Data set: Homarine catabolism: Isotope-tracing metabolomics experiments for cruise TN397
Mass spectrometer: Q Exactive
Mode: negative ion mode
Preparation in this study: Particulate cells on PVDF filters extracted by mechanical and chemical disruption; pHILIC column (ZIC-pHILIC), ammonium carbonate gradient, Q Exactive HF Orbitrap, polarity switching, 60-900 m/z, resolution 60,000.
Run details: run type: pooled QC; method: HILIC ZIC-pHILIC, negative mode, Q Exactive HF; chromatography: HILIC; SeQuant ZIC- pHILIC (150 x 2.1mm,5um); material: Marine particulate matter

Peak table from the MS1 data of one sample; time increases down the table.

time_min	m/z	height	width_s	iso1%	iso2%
8.12	79.9561	6.3e4	35	-	-
8.13	267.0737	3.4e5	21	-	-
8.13	102.0549	2.3e5	94	-	-
8.13	330.8615	8.6e4	28	-	-
8.13	173.0924	8.4e4	12	-	-
8.14	101.0345	5.8e4	27	-	-
8.16	184.8222	1.2e5	17	-	-
8.16	266.0896	1.2e5	15	-	-
8.16	133.0590	9.6e4	9	-	-
8.16	100.0029	7.4e4	35	-	-
8.16	98.0348	7.4e4	58	-	-
8.16	164.0821	7.2e4	17	-	-
8.16	284.2676	6.5e4	31	-	-
8.16	174.0777	5.4e4	6	-	-
8.17	61.0014	4.4e5	8	-	-
8.17	160.0621	1.0e5	19	-	-
8.17	87.0188	6.9e4	20	-	-
8.17	94.9127	6.8e4	7	-	-
8.17	188.0929	5.5e4	7	-	-
8.19	253.8835	9.3e4	29	-	-
8.20	111.0553	3.0e5	25	-	-
8.20	303.8865	1.9e5	11	-	-
8.20	138.0186	7.9e4	46	-	-
8.20	332.8595	7.2e4	34	-	-
8.20	73.0157	7.1e4	8	-	-
8.20	222.7643	6.3e4	5	-	-
8.20	68.0242	4.9e4	8	-	-
8.22	88.0028	8.3e4	42	-	-
8.23	255.8816	7.9e4	28	-	-
8.23	210.0782	6.3e4	6	-	-
8.23	123.0189	6.3e4	5	-	-
8.25	303.6812	1.2e5	13	-	-
8.25	301.6833	1.1e5	19	-	-
8.27	104.0243	8.9e4	15	-	-
8.27	190.0728	8.5e4	23	-	-
8.27	82.9598	6.5e4	24	-	-
8.27	117.0910	6.2e4	13	-	-
8.27	215.0094	5.8e4	8	-	-
8.27	95.0602	5.4e4	33	-	-
8.27	356.8756	5.4e4	7	-	-
8.28	61.0174	6.1e5	16	-	-
8.28	96.9837	1.3e5	45	-	-
8.28	176.9040	1.2e5	37	-	-
8.28	210.0591	1.0e5	32	-	-
8.30	96.9763	4.5e5	98	-	-
8.30	211.9119	6.3e4	13	-	-
8.31	90.9702	1.4e5	47	-	-
8.31	212.2354	5.2e4	5	-	-
8.31	471.9430	5.0e4	19	-	-
8.33	61.0363	1.3e5	28	-	-
8.33	305.6792	8.2e4	14	-	-
8.33	91.0389	6.5e4	38	-	-
8.33	248.7663	6.4e4	9	-	-
8.33	112.0394	5.1e4	11	-	-
8.34	108.0385	7.9e4	11	-	-
8.36	61.1153	2.3e5	30	-	-
8.36	172.9572	1.3e5	30	-	-
8.36	135.9699	6.8e4	47	-	-
8.36	158.0463	6.4e4	19	-	-
8.36	200.0938	6.2e4	16	-	-
8.37	74.9926	1.5e5	38	-	-
8.37	256.2363	8.9e4	34	-	-
8.37	80.0106	6.5e4	12	-	-
8.39	61.0271	1.0e5	9	-	-
8.39	142.0401	5.7e4	10	-	-
8.39	157.0113	5.7e4	27	-	-
8.39	156.0558	5.3e4	7	-	-
8.39	148.0620	4.9e4	9	-	-
8.40	77.9684	6.0e4	34	-	-
8.42	129.0547	5.0e4	22	-	-
8.44	150.0299	5.2e4	7	-	-
8.47	100.0392	9.9e4	47	-	-
8.53	136.0394	1.1e5	10	-	-
8.53	174.9060	1.1e5	38	-	-
8.56	61.0045	8.8e4	11	-	-
8.56	136.8765	6.7e4	47	-	-
8.56	73.0157	6.0e4	33	-	-
8.59	121.0509	5.1e5	41	-	-
8.59	157.0512	3.3e5	4	-	-
8.59	124.0506	3.1e5	57	-	-
8.59	146.0714	1.4e5	14	-	-
8.59	216.0889	1.2e5	9	-	-
8.59	152.0457	9.8e4	15	-	-
8.59	179.0567	9.6e4	23	-	-
8.59	200.0936	9.5e4	15	-	-
8.59	76.0028	8.5e4	27	-	-
8.59	213.0735	6.8e4	9	-	-
8.59	204.0885	6.6e4	10	-	-
8.59	115.0502	5.5e4	9	-	-
8.59	185.9489	5.3e4	48	-	-
8.59	174.0666	5.2e4	24	-	-
8.63	134.8642	6.1e4	41	-	-
8.64	84.0191	1.0e5	27	-	-
8.64	146.0351	9.2e4	33	-	-
8.64	123.0189	6.7e4	25	-	-
8.64	156.0558	6.4e4	8	-	-
8.66	82.0399	6.2e5	32	-	-
8.66	163.0617	3.5e5	22	-	-
8.66	122.0349	3.2e5	17	-	-
8.66	159.0668	2.7e5	10	-	-
8.66	202.0731	8.2e4	10	-	-
8.66	173.0461	8.1e4	10	-	-
8.66	165.0774	7.6e4	26	-	-
8.66	225.0890	6.2e4	15	-	-
8.66	84.0272	6.2e4	34	-	-
8.66	94.0399	6.1e4	33	-	-
8.66	164.0457	5.1e4	9	-	-
8.66	188.0573	5.1e4	8	-	-
8.67	131.0353	4.0e5	11	-	-
8.67	161.0456	8.8e4	28	-	-
8.67	120.0192	6.7e4	11	-	-
8.69	171.0669	2.6e5	6	-	-
8.69	144.0558	1.9e5	5	-	-
8.69	116.0243	1.6e5	10	-	-
8.69	142.0401	7.5e4	14	-	-
8.69	174.0777	7.5e4	47	-	-
8.69	135.8938	6.3e4	17	-	-
8.69	239.1397	5.2e4	14	-	-
8.69	201.0776	5.0e4	37	-	-
8.70	167.8359	6.2e4	43	-	-
8.70	183.0670	5.9e4	30	-	-
8.75	80.9640	5.5e5	7	-	-
8.75	180.0521	2.8e5	14	-	-
8.75	61.0430	5.9e4	5	-	-
8.76	256.0593	1.0e5	14	-	-
8.76	178.0363	5.1e4	17	-	-
8.78	61.0016	2.5e5	5	-	-
8.80	134.8936	4.0e5	73	-	-
8.80	123.0553	1.8e5	28	-	-
8.81	210.0782	6.4e4	9	-	-
8.83	244.0826	4.7e5	23	-	-
8.83	155.9103	1.9e5	23	-	-
8.83	136.8906	1.7e5	56	-	-
8.83	157.9073	1.5e5	22	-	-
8.83	185.0824	7.0e4	13	-	-
8.83	242.0781	5.1e4	10	-	-
8.84	211.9308	5.9e4	10	-	-
8.84	159.9046	5.8e4	5	-	-
8.84	188.0572	5.2e4	11	-	-
8.86	122.0348	3.0e5	5	-	-
8.86	184.0621	8.0e4	12	-	-
8.86	182.9294	7.1e4	21	-	-
8.86	158.0715	5.2e4	11	-	-
8.87	133.0397	9.3e4	11	-	-
8.87	148.0620	5.3e4	11	-	-
8.87	151.0505	5.1e4	8	-	-
8.89	80.9640	5.1e5	47	-	-
8.89	61.0175	3.1e5	8	-	-
8.89	204.0884	5.4e4	26	-	-
8.89	155.0354	5.3e4	9	-	-
8.90	61.0166	5.5e5	6	-	-
8.90	245.0859	6.7e4	15	-	-
8.92	136.0506	3.8e5	52	-	-
8.92	122.0348	2.5e5	19	-	-
8.92	99.0188	1.9e5	21	-	-
8.92	161.0824	1.0e5	11	-	-
8.92	140.0456	7.4e4	36	-	-
8.92	94.0035	6.3e4	45	-	-
8.92	96.9202	6.2e4	20	-	-
8.92	123.0666	5.7e4	5	-	-
8.93	232.9245	6.9e4	39	-	-
8.95	330.9191	1.3e5	31	28	-
8.95	209.9337	1.0e5	31	-	-
8.95	312.9086	8.9e4	31	-	-
8.95	169.8333	7.3e4	20	-	-
8.95	160.0971	5.2e4	6	-	-
8.96	130.9563	3.5e5	37	-	-
8.96	170.9962	7.4e4	39	-	-
8.98	210.9313	4.0e5	33	-	-
8.98	186.0181	1.8e5	10	-	-
8.98	132.9533	1.4e5	32	-	-
8.98	132.8668	1.1e5	28	-	-
8.98	138.8743	7.3e4	46	-	-
8.99	167.0124	1.4e5	42	-	-
9.01	270.1115	1.2e5	12	-	-
9.01	288.9091	7.5e4	25	-	-
9.01	61.0363	6.9e4	21	-	-
9.01	332.9163	5.4e4	30	-	-
9.01	258.9209	5.3e4	28	-	-
9.03	133.0145	8.4e4	13	-	-
9.04	248.0534	2.7e5	128	-	-
9.04	154.0171	2.1e5	23	-	-
9.06	286.9120	1.4e5	27	-	-
9.06	188.0153	5.5e4	13	-	-
9.06	148.0619	4.9e4	8	-	-
9.12	258.0986	6.8e4	14	-	-
9.13	92.9269	6.1e5	48	-	-
9.13	76.9868	1.7e5	6	-	-
9.13	214.0809	6.1e4	11	-	-
9.13	87.0188	5.0e4	28	-	-
9.15	61.0174	4.3e5	16	-	-
9.15	94.9239	3.7e5	34	-	-
9.15	96.9209	7.9e4	17	-	-
9.15	291.0667	5.6e4	12	-	-
9.16	196.0645	1.7e5	86	-	-
9.16	158.0463	5.5e4	26	-	-
9.18	99.0188	1.5e5	20	-	-
9.18	111.0189	1.2e5	40	-	-
9.18	80.0242	1.0e5	6	-	-
9.18	61.0362	5.2e4	47	-	-
9.18	73.0157	5.2e4	12	-	-
9.21	412.1475	7.5e4	13	-	-
9.22	289.0698	1.7e5	13	-	-
9.25	143.0348	5.6e4	6	-	-
9.29	72.9419	5.1e5	18	-	-
9.29	76.9868	1.9e5	4	-	-
9.30	128.8911	4.5e5	31	-	-
9.32	257.9391	2.3e5	8	-	-
9.32	123.0553	1.4e5	20	-	-
9.32	162.0955	9.1e4	25	-	-
9.32	259.9363	6.8e4	8	-	-
9.32	259.1301	6.7e4	10	-	-
9.32	186.0433	4.9e4	14	-	-
9.33	94.9239	3.5e5	5	-	-
9.38	66.0085	2.6e5	11	-	-
9.38	172.0276	1.0e5	36	-	-
9.38	149.0459	9.3e4	29	-	-
9.38	160.0620	7.9e4	11	-	-
9.38	96.9209	7.5e4	57	-	-
9.38	96.0080	6.8e4	90	-	-
9.38	137.0458	5.0e4	13	-	-
9.38	178.0616	4.9e4	13	-	-
9.44	61.0019	1.4e5	8	-	-
9.45	80.9156	5.4e5	6	-	-
9.45	99.0188	1.1e5	24	-	-
9.47	61.9981	6.0e4	18	-	-
9.49	188.0927	5.4e4	5	-	-
9.53	213.0890	5.2e4	20	-	-
9.58	80.9156	4.8e5	17	-	-
9.58	156.9968	7.5e4	30	-	-
9.59	152.9950	2.1e5	12	-	-
9.61	135.9441	5.1e5	18	-	-
9.61	92.9269	4.9e5	7	-	-
9.61	114.0550	1.1e5	12	-	-
9.61	183.0670	5.6e4	10	-	-
9.62	128.8911	3.7e5	7	-	-
9.64	91.0290	4.4e5	9	-	-
9.65	90.0086	2.2e5	30	-	-
9.67	109.0396	4.9e5	29	-	-
9.73	61.0165	2.8e5	6	-	-
9.73	106.9216	7.4e4	18	-	-
9.76	282.0843	6.0e4	15	-	-
9.78	318.0611	7.2e4	15	-	-
9.79	92.9268	5.3e5	16	-	-
9.79	91.0290	3.5e5	11	-	-
9.79	119.0240	7.4e4	18	-	-
9.79	61.0362	4.9e4	17	-	-
9.81	94.9239	3.9e5	41	-	-
9.81	74.9390	3.3e5	19	-	-
9.84	244.0826	6.1e5	12	12	-
9.84	480.9091	5.7e4	6	-	-
9.85	187.0971	7.0e4	12	-	-
9.87	414.1631	8.4e4	15	-	-
9.88	61.1153	7.9e4	18	-	-
9.90	135.9441	4.6e5	42	-	-
9.90	80.9156	3.0e5	8	-	-
9.90	99.0187	9.9e4	17	-	-
9.98	450.1399	1.4e5	17	-	-
9.98	105.0182	7.7e4	14	-	-
10.01	162.0955	2.9e5	11	8	-
10.05	107.0433	2.7e5	26	-	-
10.05	76.9868	1.8e5	4	-	-
10.05	66.0085	1.7e5	17	-	-
10.05	141.0660	8.2e4	12	-	-
10.07	87.9714	5.6e5	27	-	-
10.07	289.0698	3.1e5	13	9	34
10.08	92.9268	5.6e5	22	-	-
10.08	155.0106	1.1e5	12	-	-
10.08	166.0634	1.0e5	11	-	-
10.08	204.0373	6.1e4	7	-	-
10.10	202.0402	9.8e4	10	-	-
10.13	61.0166	2.1e5	12	-	-
10.13	96.9184	6.7e4	6	-	-
10.15	167.0124	2.4e5	23	-	-
10.15	61.0174	2.0e5	7	-	-
10.22	89.9685	4.5e5	31	-	-
10.22	94.9239	3.7e5	13	-	-
10.22	124.0505	1.5e5	7	-	-
10.22	99.0188	9.3e4	8	-	-
10.24	187.0611	7.9e4	13	-	-
10.29	132.8853	2.3e5	85	-	-
10.29	124.0505	1.1e5	4	-	-
10.32	129.8919	8.7e4	33	-	-
10.32	99.0187	7.5e4	7	-	-
10.35	327.1199	1.3e5	9	-	-
10.35	96.9207	7.9e4	9	-	-
10.37	125.9453	2.3e5	30	-	-
10.40	124.0505	1.3e5	13	-	-
10.41	94.9239	3.5e5	5	-	-
10.41	245.1142	5.2e4	12	-	-
10.43	61.0174	1.1e5	4	-	-
10.44	99.0186	6.6e4	5	-	-
10.44	542.4946	5.4e4	22	-	-
10.44	836.6741	4.9e4	12	94	-
10.47	543.4926	5.4e4	22	-	-
10.47	544.4915	5.0e4	21	-	-
10.49	127.0502	6.8e4	15	-	-
10.49	250.0488	6.5e4	81	-	-
10.50	167.0202	2.6e5	11	-	-
10.50	270.1115	4.9e4	9	-	-
10.52	94.9239	3.5e5	11	-	-
10.52	116.0009	5.7e4	16	-	-
10.54	135.9441	2.9e5	25	-	-
10.54	330.4813	1.6e5	39	-	-
10.55	124.0505	1.6e5	4	-	-
10.55	96.9209	6.7e4	12	-	-
10.55	307.1034	5.1e4	7	-	-
10.55	332.4786	4.9e4	19	-	-
10.57	99.0187	7.8e4	8	-	-
10.57	61.0011	5.7e4	10	-	-
10.57	146.9661	5.0e4	33	-	-
10.58	108.9187	2.2e5	41	-	-
10.58	119.0894	1.2e5	9	-	-
10.58	410.9846	6.0e4	19	-	-
10.58	694.0024	5.8e4	16	-	-
10.58	695.3335	5.4e4	21	-	-
10.60	125.9453	2.7e5	24	-	-
10.60	145.0688	2.0e5	9	-	-
10.60	299.9856	1.5e5	31	-	-
10.60	61.0166	1.4e5	8	-	-
10.60	160.0607	1.4e5	11	-	-
10.60	331.4799	1.1e5	29	-	-
10.60	277.0930	1.0e5	13	-	-
10.60	305.9768	9.0e4	34	-	-
10.60	327.4858	8.3e4	31	-	-
10.62	123.9482	2.9e5	41	-	-
10.62	356.9829	2.1e5	34	-	-
10.62	164.0862	9.8e4	9	-	-
10.62	80.0242	9.3e4	29	-	-
10.62	382.4861	7.1e4	31	-	-
10.62	436.4879	6.8e4	31	-	-
10.62	437.4863	6.5e4	25	-	-
10.62	516.9914	5.7e4	20	-	-
10.62	568.9965	5.6e4	16	-	-
10.62	465.9848	5.4e4	20	-	-
10.63	407.9891	1.2e5	31	-	-
10.63	622.9977	7.0e4	16	-	-
10.63	252.9734	6.3e4	34	-	-
10.65	357.9815	8.6e4	26	-	-
10.65	596.4961	7.1e4	17	-	-
10.65	203.0557	6.8e4	12	-	-
10.66	303.9797	2.5e5	32	-	-
10.66	106.9216	2.1e5	42	-	-
10.66	329.4829	2.0e5	36	-	-
10.66	250.9763	1.9e5	34	-	-
10.66	460.9926	1.4e5	31	-	-
10.66	463.9876	1.2e5	25	-	-
10.66	127.9423	9.6e4	41	-	-
10.66	411.9832	9.4e4	26	-	-
10.66	515.9929	9.3e4	27	-	-
10.66	491.4884	7.7e4	17	-	-
10.66	345.1305	7.1e4	11	-	-
10.66	595.4980	7.0e4	11	-	-
10.66	513.9958	6.3e4	7	-	-
10.66	570.9930	5.5e4	20	-	-
10.68	197.9726	4.6e5	44	-	-
10.68	110.9249	2.8e5	60	-	-
10.68	464.9864	1.8e5	33	-	-
10.68	354.9859	1.7e5	34	-	-
10.68	328.4843	1.6e5	34	-	-
10.68	409.9862	1.5e5	26	-	-
10.68	623.9963	9.2e4	22	-	-
10.68	383.4845	8.5e4	26	-	-
10.68	466.9834	8.4e4	16	-	-
10.68	435.4892	7.5e4	17	-	-
10.68	621.9992	7.2e4	18	-	-
10.68	110.9157	7.0e4	40	-	-
10.68	659.9969	5.9e4	9	-	-
10.68	488.4923	5.9e4	9	-	-
10.68	598.4929	5.2e4	11	-	-
10.68	625.9930	5.0e4	7	-	-
10.69	144.9690	3.9e5	44	-	-
10.69	301.9827	2.8e5	41	-	-
10.69	462.9896	2.1e5	36	-	-
10.69	355.9844	1.3e5	35	-	-
10.69	199.9697	1.0e5	41	-	-
10.69	461.9910	9.6e4	20	-	-
10.69	358.9801	9.6e4	25	-	-
10.69	408.9872	9.6e4	12	-	-
10.69	489.4913	8.4e4	20	-	-
10.69	838.0060	7.7e4	11	74	71
10.69	597.4951	7.3e4	14	-	-
10.69	384.4833	7.1e4	13	-	-
10.69	624.9947	6.4e4	20	-	-
10.69	381.4876	6.1e4	24	-	-
10.69	352.9890	5.9e4	24	-	-
10.69	837.3409	5.8e4	7	-	-
10.69	353.9875	5.5e4	14	-	-
10.71	174.0764	2.8e5	9	-	-
10.71	246.9822	1.9e5	36	-	-
10.71	91.9655	1.4e5	40	-	-
10.71	490.4897	9.4e4	19	-	-
10.71	517.9897	8.4e4	34	-	-
10.71	694.6683	7.7e4	10	-	-
10.71	836.0093	6.4e4	9	-	-
10.71	569.9945	5.7e4	13	-	-
10.71	499.6565	4.9e4	22	-	-
10.73	96.9208	5.8e4	10	-	-
10.76	305.0880	7.4e4	15	-	-
10.76	157.0098	6.5e4	11	-	-
